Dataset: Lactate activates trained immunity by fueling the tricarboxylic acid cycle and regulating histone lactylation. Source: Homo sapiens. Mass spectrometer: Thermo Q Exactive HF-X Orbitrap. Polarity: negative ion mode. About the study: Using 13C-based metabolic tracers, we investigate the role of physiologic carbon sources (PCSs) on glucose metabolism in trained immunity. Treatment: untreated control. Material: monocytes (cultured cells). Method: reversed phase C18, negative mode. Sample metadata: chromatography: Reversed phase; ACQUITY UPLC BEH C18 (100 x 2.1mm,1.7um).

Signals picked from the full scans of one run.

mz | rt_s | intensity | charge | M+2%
813.2283 | 566 | 8.7e3 | - | -
641.5223 | 566 | 8.1e3 | - | -
709.2632 | 566 | 7.0e3 | - | -
1046.7665 | 566 | 3.0e3 | - | -
974.5313 | 566 | 2.6e3 | - | -
777.2521 | 566 | 2.2e4 | 1 | -
967.7697 | 566 | 2.2e4 | 1 | -
891.2457 | 566 | 2.1e4 | 1 | -
799.2573 | 566 | 1.2e4 | - | -
722.5475 | 566 | 1.1e4 | - | -
746.2434 | 566 | 7.0e3 | - | -
653.2514 | 566 | 6.6e3 | - | -
747.2373 | 566 | 4.8e3 | - | -
680.5023 | 566 | 3.5e3 | - | -
971.7306 | 567 | 2.3e4 | 1 | 26
788.2853 | 567 | 1.8e4 | 1 | -
967.4704 | 567 | 1.7e4 | 1 | -
749.4591 | 567 | 1.5e4 | 1 | -
758.2754 | 567 | 1.3e4 | - | -
657.4634 | 567 | 1.1e4 | 1 | -
664.0690 | 567 | 1.1e4 | 1 | -
685.2990 | 567 | 1.0e4 | - | -
755.5018 | 567 | 5.5e3 | - | -
935.4617 | 567 | 5.3e3 | - | -
1035.4564 | 567 | 4.4e3 | - | -
794.2184 | 567 | 4.4e3 | - | -
1020.5252 | 567 | 3.4e3 | - | -
879.5648 | 567 | 2.9e3 | - | -
655.4780 | 567 | 2.8e3 | - | -
703.4348 | 568 | 2.3e4 | 1 | -
697.3191 | 568 | 8.0e3 | - | -
1027.7582 | 568 | 6.9e3 | 1 | -
766.5277 | 568 | 6.3e3 | - | -
871.7320 | 568 | 4.5e3 | - | -
813.5534 | 568 | 2.2e3 | - | -
939.7225 | 569 | 3.1e4 | 1 | 25
677.5253 | 569 | 3.0e4 | 1 | -
742.3015 | 569 | 2.2e4 | 1 | -
717.4492 | 569 | 1.1e4 | 1 | -
679.5407 | 569 | 1.0e4 | 1 | -
912.5130 | 569 | 5.8e3 | - | -
810.4068 | 569 | 5.5e3 | - | -
664.3156 | 569 | 2.1e4 | - | -
842.5900 | 569 | 1.8e4 | - | -
1005.8082 | 569 | 1.7e4 | 1 | -
757.5206 | 569 | 1.2e4 | - | -
718.3025 | 569 | 1.1e4 | 1 | -
691.5767 | 569 | 1.1e4 | 1 | -
707.5003 | 569 | 1.0e4 | - | -
674.3730 | 569 | 8.1e3 | - | -
746.4692 | 569 | 7.7e3 | - | -
839.5977 | 569 | 7.3e3 | - | -
826.6116 | 569 | 5.9e3 | - | -
780.5244 | 569 | 5.7e3 | - | -
745.5696 | 569 | 5.3e3 | - | -
826.5201 | 569 | 4.8e3 | - | -
753.5118 | 569 | 4.3e3 | - | -
953.5618 | 569 | 3.8e3 | - | -
767.5110 | 569 | 3.3e3 | - | -
710.5372 | 570 | 5.9e3 | - | -
745.2400 | 571 | 1.8e4 | - | -
891.2454 | 571 | 1.8e4 | - | -
741.4055 | 571 | 1.7e4 | 1 | -
701.5171 | 571 | 1.4e4 | 1 | -
1033.7842 | 571 | 1.4e4 | - | -
797.4977 | 571 | 1.3e4 | - | -
787.2072 | 571 | 1.0e4 | - | -
671.3060 | 571 | 9.5e3 | - | -
739.2423 | 571 | 9.5e3 | - | -
703.2552 | 571 | 9.1e3 | - | -
749.2540 | 571 | 7.3e3 | - | -
685.3255 | 571 | 7.1e3 | - | -
775.5766 | 571 | 6.6e3 | - | -
855.1961 | 571 | 5.8e3 | - | -
771.2445 | 571 | 5.7e3 | - | -
717.2613 | 572 | 2.2e4 | - | -
767.4932 | 572 | 1.8e4 | 1 | -
719.2183 | 572 | 1.5e4 | 1 | -
795.5240 | 572 | 1.4e4 | 1 | -
945.4888 | 572 | 1.3e4 | 1 | -
1007.5449 | 572 | 1.3e4 | - | -
777.5143 | 572 | 1.0e4 | 1 | -
684.3208 | 572 | 7.7e3 | - | -
823.5560 | 572 | 7.4e3 | - | -
758.5227 | 572 | 6.7e3 | - | -
685.4871 | 573 | 2.6e4 | 1 | 15
726.2300 | 573 | 1.5e4 | - | -
675.3466 | 573 | 9.2e3 | - | -
711.5433 | 573 | 7.4e3 | - | -
985.7462 | 573 | 6.7e3 | - | -
775.5771 | 573 | 6.5e3 | - | -
742.3000 | 574 | 2.0e4 | - | -
799.2569 | 574 | 1.4e4 | - | -
650.3119 | 574 | 1.2e4 | - | -
739.3665 | 574 | 1.0e4 | - | -
723.3340 | 574 | 8.4e3 | - | -
753.3832 | 574 | 6.9e3 | - | -
723.5503 | 574 | 5.2e3 | - | -
741.4789 | 574 | 4.6e3 | - | -
893.5806 | 574 | 3.8e3 | - | -
695.5290 | 575 | 2.7e4 | 1 | 47
847.5404 | 575 | 1.9e4 | - | -
678.3085 | 575 | 1.2e4 | - | -
747.6098 | 575 | 8.7e3 | - | -
886.5891 | 575 | 6.6e3 | 1 | -
698.2956 | 575 | 6.2e3 | - | -
826.6121 | 575 | 5.5e3 | - | -
711.2399 | 576 | 3.2e4 | - | -
1037.5396 | 576 | 1.6e4 | - | -
875.5716 | 576 | 8.9e3 | - | -
783.4817 | 576 | 6.3e3 | - | -
764.5284 | 576 | 3.4e3 | - | -
778.4206 | 576 | 3.2e3 | - | -
751.5103 | 577 | 2.7e4 | 1 | -
689.2978 | 577 | 2.4e4 | - | -
963.5464 | 577 | 2.2e4 | - | -
668.3819 | 577 | 2.2e4 | - | -
951.5361 | 577 | 2.1e4 | 1 | -
854.5623 | 577 | 1.6e4 | 1 | -
746.4696 | 577 | 1.1e4 | 1 | -
761.5658 | 577 | 1.0e4 | 1 | -
711.3407 | 577 | 9.2e3 | - | -
668.3243 | 577 | 8.6e3 | - | -
909.5754 | 577 | 8.2e3 | - | -
817.4931 | 577 | 7.7e3 | 1 | -
866.5987 | 577 | 7.3e3 | - | -
713.5238 | 577 | 6.9e3 | - | -
967.7899 | 577 | 6.6e3 | - | -
710.5376 | 577 | 5.4e3 | - | -
861.5542 | 577 | 4.9e3 | - | -
852.5108 | 577 | 4.8e3 | - | -
990.5733 | 577 | 4.5e3 | - | -
764.5855 | 577 | 4.4e3 | - | -
1045.7662 | 577 | 4.3e3 | - | -
870.5933 | 577 | 3.2e3 | - | -
941.7935 | 577 | 2.8e4 | 1 | -
659.5509 | 577 | 2.7e4 | 1 | -
687.5504 | 577 | 2.5e4 | 1 | -
737.5421 | 577 | 2.4e4 | 1 | 27
822.5345 | 577 | 2.1e4 | - | -
939.7205 | 577 | 2.1e4 | 1 | -
897.7473 | 577 | 1.9e4 | - | -
735.5684 | 577 | 1.8e4 | 1 | -
801.5540 | 577 | 1.8e4 | - | -
1005.8079 | 577 | 1.7e4 | 1 | -
766.5076 | 577 | 1.5e4 | 1 | -
687.5355 | 577 | 1.4e4 | 1 | -
719.5186 | 577 | 1.3e4 | 1 | -
911.5095 | 577 | 1.3e4 | 1 | -
708.3780 | 577 | 1.2e4 | - | -
763.4741 | 577 | 1.2e4 | - | -
856.5185 | 577 | 1.1e4 | 1 | -
1012.8910 | 577 | 1.1e4 | - | -
661.4574 | 577 | 1.0e4 | - | -
897.5563 | 577 | 1.0e4 | 1 | -
1011.8878 | 577 | 1.0e4 | - | -
890.5984 | 577 | 9.6e3 | 1 | -
987.7975 | 577 | 9.4e3 | 1 | -
721.5528 | 577 | 9.0e3 | - | -
764.5575 | 577 | 8.9e3 | 1 | -
765.5253 | 577 | 8.7e3 | - | -
678.5287 | 577 | 8.7e3 | - | -
669.3004 | 577 | 8.1e3 | - | -
783.5368 | 577 | 8.1e3 | 1 | -
792.3015 | 577 | 7.5e3 | - | -
732.5021 | 577 | 7.4e3 | - | -
834.4956 | 577 | 7.1e3 | - | -
1019.7684 | 577 | 6.9e3 | 1 | -
653.4809 | 577 | 6.9e3 | - | -
773.4922 | 577 | 6.7e3 | - | -
714.4035 | 577 | 6.6e3 | - | -
1019.5220 | 577 | 6.4e3 | - | -
880.5173 | 577 | 6.3e3 | 1 | -
995.7799 | 577 | 5.5e3 | - | -
867.5655 | 577 | 5.3e3 | - | -
868.5787 | 577 | 5.2e3 | - | -
733.5527 | 577 | 5.1e3 | - | -
760.4953 | 577 | 5.1e3 | - | -
716.3461 | 577 | 4.3e3 | - | -
745.5693 | 577 | 4.3e3 | - | -
690.5296 | 577 | 3.3e3 | - | -
713.2971 | 578 | 3.0e4 | 1 | -
674.2955 | 578 | 1.3e4 | - | -
860.5209 | 578 | 1.2e4 | - | -
805.6294 | 578 | 1.1e4 | 1 | -
653.5222 | 578 | 1.1e4 | - | -
781.2853 | 578 | 8.2e3 | - | -
711.6375 | 578 | 6.5e3 | 1 | -
824.5517 | 578 | 6.4e3 | 1 | -
789.6166 | 578 | 5.7e3 | - | -
673.5685 | 578 | 4.0e3 | - | -
718.3621 | 578 | 3.9e3 | - | -
816.2987 | 579 | 2.1e4 | - | -
728.2457 | 579 | 1.6e4 | - | -
905.5094 | 579 | 1.3e4 | 1 | -
655.5380 | 579 | 1.1e4 | - | -
664.2937 | 579 | 9.8e3 | - | -
694.3022 | 579 | 8.9e3 | - | -
722.3932 | 579 | 8.4e3 | - | -
747.5314 | 579 | 6.0e3 | - | -
